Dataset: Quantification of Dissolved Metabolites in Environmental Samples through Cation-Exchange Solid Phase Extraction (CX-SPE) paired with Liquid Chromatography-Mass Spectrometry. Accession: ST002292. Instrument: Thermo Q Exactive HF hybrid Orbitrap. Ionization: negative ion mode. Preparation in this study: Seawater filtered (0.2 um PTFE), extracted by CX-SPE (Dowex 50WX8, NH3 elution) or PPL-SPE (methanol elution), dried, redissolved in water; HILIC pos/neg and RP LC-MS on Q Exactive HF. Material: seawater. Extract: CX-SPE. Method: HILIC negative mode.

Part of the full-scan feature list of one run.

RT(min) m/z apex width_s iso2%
1.54 162.982 1.3e5 6 -
1.54 207.066 1.1e5 10 -
1.54 315.034 1.1e5 6 -
1.54 102.055 1.0e5 90 -
1.54 205.123 7.2e4 6 -
1.55 258.044 3.1e5 12 -
1.55 209.097 3.0e5 6 -
1.55 197.020 2.9e5 9 -
1.55 207.081 2.5e5 6 -
1.55 215.108 1.9e5 10 -
1.55 217.086 1.9e5 12 -
1.55 261.114 1.8e5 20 -
1.55 251.108 1.7e5 8 -
1.55 269.119 1.7e5 14 -
1.55 183.139 1.5e5 11 -
1.55 329.050 1.4e5 7 -
1.55 381.204 1.4e5 44 -
1.55 297.078 1.4e5 6 -
1.55 303.034 1.3e5 7 -
1.55 197.154 1.2e5 5 -
1.55 227.093 1.0e5 9 -
1.55 241.123 9.9e4 4 -
1.55 233.155 9.3e4 8 -
1.55 325.109 8.8e4 11 -
1.55 195.139 7.2e4 11 -
1.55 299.093 6.8e4 9 -
1.57 193.050 3.0e5 8 -
1.57 259.098 2.4e5 13 -
1.57 243.034 1.9e5 5 -
1.57 215.083 1.6e5 10 -
1.57 259.134 1.6e5 12 -
1.57 297.114 1.5e5 15 -
1.57 233.118 1.4e5 10 -
1.57 249.114 1.4e5 7 -
1.57 289.109 1.3e5 12 -
1.57 313.145 1.2e5 11 -
1.58 61.116 2.9e5 13 -
1.58 116.933 2.5e5 127 -
1.58 255.161 1.8e5 7 -
1.58 285.114 1.4e5 12 -
